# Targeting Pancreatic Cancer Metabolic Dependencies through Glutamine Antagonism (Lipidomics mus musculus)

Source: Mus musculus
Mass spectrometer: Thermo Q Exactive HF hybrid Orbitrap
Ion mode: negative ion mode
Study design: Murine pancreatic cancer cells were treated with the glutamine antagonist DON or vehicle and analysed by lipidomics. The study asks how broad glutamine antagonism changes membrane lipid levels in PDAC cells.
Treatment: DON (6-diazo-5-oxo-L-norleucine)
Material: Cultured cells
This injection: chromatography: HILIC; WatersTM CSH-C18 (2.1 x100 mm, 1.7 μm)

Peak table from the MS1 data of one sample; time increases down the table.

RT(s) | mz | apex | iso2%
830 | 809.5064 | 1.1e5 | -
830 | 915.5968 | 9.0e4 | -
832 | 750.5443 | 3.4e6 | 12
832 | 700.5288 | 7.8e5 | 12
832 | 832.5474 | 2.1e5 | -
832 | 698.5129 | 1.7e5 | -
832 | 849.5860 | 1.6e5 | -
832 | 597.4735 | 1.2e5 | -
832 | 982.5975 | 1.1e5 | -
832 | 445.3535 | 1.1e5 | -
832 | 615.5387 | 8.2e4 | -
832 | 876.5507 | 7.1e4 | 34
832 | 835.5217 | 6.9e4 | -
832 | 782.5321 | 6.7e4 | -
832 | 406.1412 | 6.5e4 | -
832 | 440.2833 | 5.8e4 | -
832 | 976.5814 | 5.8e4 | -
834 | 818.5918 | 1.4e7 | 15
834 | 505.3747 | 1.6e6 | 7
834 | 804.5764 | 1.4e6 | 13
834 | 900.5948 | 8.5e5 | 16
834 | 463.3278 | 5.7e5 | 7
834 | 821.5665 | 4.0e5 | -
834 | 794.5474 | 3.9e5 | 29
834 | 886.5791 | 3.2e5 | 14
834 | 764.5809 | 2.8e5 | -
834 | 377.2727 | 2.7e5 | 9
834 | 449.3121 | 2.2e5 | 8
834 | 744.5550 | 1.5e5 | -
834 | 1261.8136 | 1.3e5 | -
834 | 852.6123 | 1.1e5 | -
834 | 968.5821 | 9.9e4 | -
834 | 841.6440 | 8.0e4 | -
834 | 818.1729 | 7.1e4 | -
834 | 1014.8110 | 6.8e4 | 23
834 | 815.6290 | 5.9e4 | -
836 | 491.3590 | 6.3e5 | 5
836 | 776.5601 | 5.9e5 | -
836 | 790.5396 | 4.6e5 | -
836 | 587.5077 | 9.0e4 | -
836 | 701.5941 | 6.9e4 | -
836 | 840.5765 | 5.8e4 | -
837 | 844.6072 | 9.7e6 | 14
837 | 830.5921 | 1.1e6 | 14
837 | 868.6071 | 9.4e5 | -
837 | 926.6106 | 6.8e5 | 16
837 | 740.5239 | 1.3e5 | -
837 | 770.5706 | 1.2e5 | -
837 | 1008.6135 | 9.8e4 | -
837 | 419.3196 | 9.8e4 | -
837 | 393.3734 | 9.2e4 | -
837 | 929.5858 | 7.8e4 | -
837 | 902.5663 | 7.5e4 | -
837 | 468.3146 | 6.8e4 | -
838 | 367.3576 | 1.1e6 | 3
838 | 790.5969 | 7.2e5 | 14
838 | 828.6128 | 5.2e5 | -
838 | 847.5816 | 3.3e5 | -
838 | 820.5633 | 3.1e5 | -
838 | 852.6332 | 3.0e5 | -
838 | 748.5287 | 3.0e5 | -
838 | 894.6229 | 2.9e5 | 17
838 | 912.5950 | 2.7e5 | 18
838 | 736.5287 | 1.0e5 | -
838 | 623.4890 | 9.4e4 | -
838 | 994.5977 | 8.9e4 | 27
838 | 1040.8263 | 6.6e4 | -
838 | 351.2513 | 6.4e4 | -
838 | 823.5666 | 6.2e4 | -
838 | 875.6014 | 5.8e4 | -
840 | 596.5260 | 3.6e6 | 8
840 | 582.5101 | 1.4e6 | -
840 | 536.5044 | 7.1e5 | -
840 | 774.5654 | 2.6e5 | -
840 | 620.5369 | 2.2e5 | -
840 | 766.5385 | 1.6e5 | -
840 | 628.5155 | 1.5e5 | -
840 | 792.7455 | 9.8e4 | -
840 | 820.7762 | 7.5e4 | -
840 | 626.5360 | 6.8e4 | -
842 | 599.5002 | 4.5e6 | 7
842 | 572.4813 | 2.4e6 | 31
842 | 854.6278 | 3.1e5 | 13
842 | 568.4946 | 2.9e5 | -
842 | 696.4875 | 2.3e5 | -
842 | 698.5129 | 1.9e5 | -
842 | 840.6126 | 1.3e5 | 13
842 | 878.6493 | 1.3e5 | -
842 | 701.5128 | 7.2e4 | -
842 | 762.5444 | 7.0e4 | -
843 | 816.6128 | 2.1e5 | -
843 | 806.5922 | 9.7e4 | -
843 | 876.6116 | 7.2e4 | -
843 | 712.5288 | 6.7e4 | -
844 | 724.5288 | 2.1e5 | -
844 | 826.5972 | 1.1e5 | -
847 | 716.5238 | 1.7e6 | 11
847 | 798.5269 | 1.9e5 | -
847 | 736.5289 | 1.9e5 | -
847 | 686.5130 | 1.6e5 | -
847 | 508.3489 | 9.7e4 | 8
847 | 738.5455 | 9.2e4 | -
847 | 791.6284 | 6.1e4 | -
848 | 766.5392 | 3.9e6 | 14
848 | 848.5423 | 3.5e5 | 13
848 | 750.5445 | 2.2e5 | -
848 | 625.5159 | 1.2e5 | -
848 | 851.5168 | 1.1e5 | -
848 | 891.5968 | 9.5e4 | 18
848 | 824.4981 | 8.7e4 | -
848 | 930.5460 | 7.5e4 | -
848 | 856.6075 | 6.2e4 | 26
848 | 622.5415 | 5.7e4 | -
850 | 742.5395 | 4.1e6 | 12
850 | 824.5426 | 3.8e5 | 17
850 | 792.5549 | 3.0e5 | 12
850 | 827.5174 | 1.1e5 | -
850 | 800.4982 | 8.2e4 | -
850 | 906.5457 | 7.0e4 | -
850 | 810.5273 | 7.0e4 | -
850 | 675.3897 | 6.1e4 | -
851 | 776.5809 | 3.5e5 | -
851 | 365.2669 | 2.1e5 | -
851 | 878.6282 | 1.4e5 | -
853 | 726.5447 | 3.0e5 | 10
853 | 368.2414 | 6.3e4 | -
853 | 776.5601 | 5.9e4 | -
854 | 598.5166 | 6.6e5 | 7
854 | 688.5289 | 2.0e5 | 10
854 | 571.4973 | 1.7e5 | 31
854 | 880.6436 | 1.4e5 | -
855 | 802.5970 | 1.9e6 | -
855 | 854.6283 | 3.5e5 | 19
855 | 595.5420 | 2.9e5 | 7
855 | 788.5812 | 2.4e5 | -
855 | 884.6000 | 1.9e5 | -
855 | 842.5918 | 1.4e5 | -
855 | 581.5261 | 1.2e5 | -
855 | 738.5446 | 1.2e5 | -
855 | 805.5716 | 1.0e5 | -
855 | 778.5533 | 8.5e4 | 28
855 | 870.5862 | 8.0e4 | -
855 | 481.3302 | 6.2e4 | -
857 | 774.5444 | 8.6e5 | -
857 | 870.6228 | 4.2e5 | 14
857 | 852.6123 | 2.0e5 | -
857 | 714.5445 | 1.5e5 | 7
857 | 816.5766 | 1.3e5 | -
857 | 856.5476 | 8.6e4 | -
858 | 832.6076 | 4.8e5 | -
858 | 750.5443 | 3.6e5 | -
859 | 601.5159 | 2.7e6 | 9
859 | 598.5415 | 2.0e6 | 9
859 | 778.5967 | 1.6e6 | 12
859 | 574.4969 | 1.4e6 | 26
859 | 584.5257 | 7.6e5 | -
859 | 724.5287 | 5.8e5 | -
859 | 828.6126 | 4.9e5 | -
859 | 538.5199 | 3.6e5 | -
859 | 622.5526 | 2.1e5 | -
859 | 858.6231 | 2.1e5 | 15
859 | 764.5811 | 1.9e5 | -
859 | 860.5998 | 1.4e5 | -
859 | 630.5311 | 1.1e5 | -
859 | 846.5834 | 6.3e4 | -
859 | 814.5969 | 6.1e4 | -
859 | 806.5319 | 5.9e4 | -
863 | 872.6000 | 3.2e5 | 17
863 | 730.5759 | 1.3e5 | -
863 | 862.5713 | 1.1e5 | 29
863 | 1551.2125 | 7.0e4 | -
863 | 962.6020 | 5.9e4 | -
864 | 804.6126 | 1.0e7 | 13
864 | 790.5971 | 1.1e6 | 14
864 | 886.6155 | 8.2e5 | 16
864 | 807.5869 | 4.0e5 | 13
864 | 968.6188 | 1.3e5 | -
864 | 954.6030 | 1.1e5 | -
864 | 889.5903 | 1.1e5 | 11
864 | 782.5649 | 1.1e5 | -
865 | 752.5601 | 9.6e5 | 14
865 | 776.5602 | 5.1e5 | -
865 | 854.6279 | 4.8e5 | -
866 | 830.6282 | 3.5e6 | 14
866 | 816.6125 | 4.0e5 | 14
866 | 778.5759 | 3.7e5 | 102
866 | 912.6313 | 3.3e5 | 16
866 | 806.5850 | 1.5e5 | -
866 | 898.6158 | 1.4e5 | 13
866 | 880.6438 | 1.4e5 | -
866 | 834.6056 | 7.9e4 | -
866 | 834.5626 | 7.6e4 | -
866 | 610.5414 | 5.8e4 | -
868 | 768.5550 | 1.7e5 | -
868 | 613.5159 | 6.0e4 | -
869 | 730.5394 | 2.8e5 | -
869 | 896.6389 | 7.2e4 | -
870 | 700.5287 | 4.9e6 | 9
870 | 750.5443 | 1.9e6 | -
870 | 782.5318 | 5.0e5 | -
870 | 870.6231 | 2.6e5 | -
870 | 832.5478 | 1.9e5 | -
870 | 1263.8298 | 1.7e5 | 29
870 | 785.5063 | 1.5e5 | -
870 | 768.5162 | 1.0e5 | -
870 | 758.4873 | 1.0e5 | -
870 | 864.5349 | 9.8e4 | -
870 | 381.3735 | 7.8e4 | -
870 | 763.5244 | 7.2e4 | -
870 | 756.5552 | 6.4e4 | -
872 | 726.5445 | 9.8e5 | 11
873 | 808.5478 | 1.2e5 | -
873 | 792.6127 | 9.6e4 | 15
876 | 820.6068 | 2.1e5 | -
876 | 760.5030 | 9.5e4 | -
876 | 925.6631 | 6.2e4 | -
877 | 702.5444 | 5.0e6 | 10
877 | 784.5475 | 5.0e5 | 12
877 | 817.6443 | 4.2e5 | -
877 | 787.5223 | 1.4e5 | -
877 | 866.5508 | 9.9e4 | -
877 | 765.5402 | 8.9e4 | -
877 | 740.5602 | 8.7e4 | -
877 | 770.5320 | 7.4e4 | -
877 | 854.6281 | 6.0e4 | -
879 | 728.5601 | 3.2e6 | 11
879 | 752.5600 | 9.6e5 | 12
879 | 810.5635 | 3.0e5 | 10
879 | 778.5759 | 3.0e5 | -
879 | 834.5634 | 9.5e4 | -
879 | 954.6415 | 8.7e4 | -
879 | 813.5379 | 6.7e4 | -
879 | 600.4923 | 5.7e4 | -
881 | 846.6230 | 5.1e6 | 15
881 | 869.6753 | 1.5e6 | 16
881 | 872.6383 | 1.1e6 | 16
881 | 832.6079 | 4.8e5 | 16
881 | 928.6262 | 4.2e5 | 21
881 | 849.5975 | 2.2e5 | 15
881 | 822.5792 | 2.0e5 | 34
881 | 914.6107 | 1.5e5 | 16
881 | 951.6786 | 1.2e5 | -
881 | 855.6595 | 1.1e5 | 16
881 | 858.6231 | 9.2e4 | -
881 | 794.5706 | 8.0e4 | -
881 | 845.6310 | 7.8e4 | -
881 | 904.5818 | 7.4e4 | 22
881 | 675.5206 | 7.4e4 | -
881 | 1010.6288 | 7.1e4 | -
881 | 996.6131 | 6.9e4 | -
882 | 843.6600 | 8.1e5 | 16
882 | 625.5048 | 6.0e5 | 8
882 | 768.5550 | 4.2e5 | 13
882 | 611.4891 | 8.9e4 | -
882 | 792.6124 | 6.3e4 | -
884 | 829.6446 | 8.0e4 | -
884 | 925.6633 | 7.5e4 | 19
884 | 880.6652 | 6.7e4 | -
885 | 856.6438 | 1.4e5 | 14
885 | 637.5049 | 1.0e5 | 8
886 | 651.5207 | 4.6e5 | 11
886 | 818.6287 | 2.5e5 | -
889 | 898.6546 | 7.8e4 | 14
890 | 752.5599 | 2.0e5 | -
890 | 627.5316 | 1.9e5 | -
890 | 807.5510 | 7.0e4 | -
891 | 744.5551 | 4.5e6 | 11
891 | 596.5260 | 3.8e6 | 7
891 | 599.5003 | 1.7e6 | 6
891 | 582.5102 | 1.4e6 | 7
891 | 572.4814 | 5.9e5 | 30
891 | 826.5582 | 4.8e5 | -
891 | 714.5445 | 2.2e5 | -
891 | 770.5708 | 1.5e5 | 15
891 | 829.5328 | 1.4e5 | 13
891 | 802.5138 | 1.4e5 | -
891 | 845.6754 | 1.4e5 | 13
891 | 908.5614 | 1.1e5 | -
891 | 624.5572 | 1.0e5 | -
891 | 812.5424 | 8.3e4 | -
891 | 840.6571 | 6.5e4 | -
893 | 844.6081 | 9.4e4 | -
893 | 814.6420 | 7.5e4 | -
893 | 681.5259 | 7.0e4 | -
894 | 677.5365 | 1.1e5 | -
896 | 671.5474 | 3.9e5 | 10
896 | 679.5633 | 1.7e5 | 12
896 | 647.5029 | 1.1e5 | -
896 | 657.5316 | 1.1e5 | -
896 | 653.5479 | 1.1e5 | -
896 | 674.5217 | 1.1e5 | -
896 | 871.6913 | 8.3e4 | 16
896 | 652.5446 | 6.8e4 | -
896 | 676.5889 | 6.7e4 | -
897 | 857.6758 | 2.9e5 | 15
897 | 754.5760 | 2.4e5 | 11
897 | 856.6443 | 1.0e5 | -
898 | 395.3891 | 1.6e5 | -
898 | 716.5605 | 1.6e5 | 10
898 | 780.5915 | 1.2e5 | -
898 | 831.6600 | 1.1e5 | -
898 | 839.6850 | 1.1e5 | -
898 | 816.6132 | 6.5e4 | -
900 | 830.6288 | 4.0e5 | -
900 | 778.5762 | 1.1e5 | -
902 | 806.6286 | 4.9e5 | 13
902 | 646.5647 | 3.2e5 | 7
902 | 752.5604 | 2.3e5 | -
902 | 632.5490 | 5.9e4 | -
904 | 639.5208 | 6.8e4 | -
905 | 626.5479 | 6.5e5 | 8
905 | 623.5735 | 3.1e5 | 9
905 | 858.6597 | 2.5e5 | 17
905 | 599.5296 | 1.6e5 | 31
905 | 609.5576 | 1.2e5 | -
906 | 832.6443 | 1.7e6 | 14
906 | 818.6288 | 2.0e5 | -
906 | 914.6475 | 1.9e5 | 15
906 | 780.5917 | 1.4e5 | -
906 | 835.6186 | 1.2e5 | 14
906 | 685.5416 | 1.0e5 | -
906 | 808.6002 | 9.3e4 | 33
906 | 900.6318 | 8.4e4 | 12
906 | 665.5366 | 6.3e4 | -
906 | 711.5574 | 6.0e4 | -
909 | 754.5760 | 1.8e5 | -
911 | 728.5605 | 1.0e6 | -
911 | 810.5638 | 1.2e5 | -
913 | 610.5417 | 1.3e5 | -
913 | 613.5162 | 9.8e4 | -
914 | 687.5785 | 9.0e4 | -
914 | 677.5364 | 7.2e4 | -
915 | 871.6912 | 4.7e6 | 16
915 | 953.6943 | 4.9e5 | 18
915 | 857.6756 | 4.8e5 | 12
915 | 847.6471 | 2.3e5 | -
915 | 874.6600 | 2.2e5 | 12
915 | 756.5917 | 2.1e5 | 12
915 | 939.6790 | 1.8e5 | 15
915 | 693.5789 | 1.0e5 | -
915 | 1021.6818 | 8.7e4 | -
915 | 1035.6976 | 8.6e4 | -
915 | 929.6505 | 6.5e4 | -
915 | 690.6043 | 6.1e4 | -
915 | 956.6674 | 5.9e4 | -
917 | 730.5759 | 9.3e5 | 11
917 | 900.6702 | 1.5e5 | 17
917 | 812.5792 | 9.4e4 | 16
917 | 1009.7077 | 8.6e4 | -
917 | 930.6538 | 6.4e4 | 15
918 | 845.6755 | 3.2e6 | 15
918 | 529.4622 | 1.1e6 | 9
918 | 927.6788 | 3.3e5 | 12
918 | 831.6602 | 3.2e5 | 17
918 | 848.6504 | 2.4e5 | 22
918 | 821.6308 | 1.8e5 | -
918 | 913.6632 | 1.2e5 | -
918 | 1009.6813 | 6.4e4 | -
920 | 687.5571 | 1.7e5 | -
920 | 661.5414 | 8.0e4 | -
920 | 611.5256 | 7.5e4 | -
921 | 627.5206 | 2.0e5 | -
922 | 703.5521 | 3.3e5 | -
922 | 689.5366 | 7.7e4 | -
922 | 782.6075 | 6.8e4 | 13
924 | 653.5366 | 1.1e6 | 10
924 | 639.5208 | 2.0e5 | -
924 | 629.4919 | 1.1e5 | 29
924 | 656.5111 | 9.5e4 | -
925 | 679.5521 | 1.1e6 | 12
925 | 665.5366 | 2.3e5 | 10
925 | 655.5078 | 1.1e5 | -
925 | 682.5265 | 9.7e4 | -
928 | 868.6889 | 5.3e5 | 17
928 | 844.6444 | 2.7e5 | -
928 | 871.6634 | 2.6e5 | -
928 | 854.6733 | 7.6e4 | -
928 | 780.5916 | 5.9e4 | -
928 | 637.5415 | 5.7e4 | -
929 | 873.7068 | 5.6e5 | 17
931 | 842.6730 | 9.3e5 | 16
931 | 845.6476 | 4.9e5 | -
931 | 818.6288 | 4.3e5 | -
931 | 828.6577 | 1.2e5 | -
931 | 924.6765 | 1.1e5 | -
931 | 782.6521 | 8.6e4 | -
932 | 624.5574 | 5.1e6 | 9
932 | 627.5317 | 2.7e6 | 7
932 | 610.5416 | 1.7e6 | 8
932 | 600.5130 | 7.6e5 | 30
932 | 847.6911 | 4.2e5 | -
932 | 655.5634 | 2.8e5 | -
932 | 652.5889 | 1.3e5 | -
932 | 724.5195 | 6.6e4 | -
933 | 707.5944 | 2.6e6 | 12
933 | 704.6201 | 1.5e6 | 11
933 | 680.5755 | 1.1e6 | -
933 | 699.5783 | 7.3e5 | -
933 | 690.6043 | 5.3e5 | 9
933 | 685.5625 | 1.9e5 | -
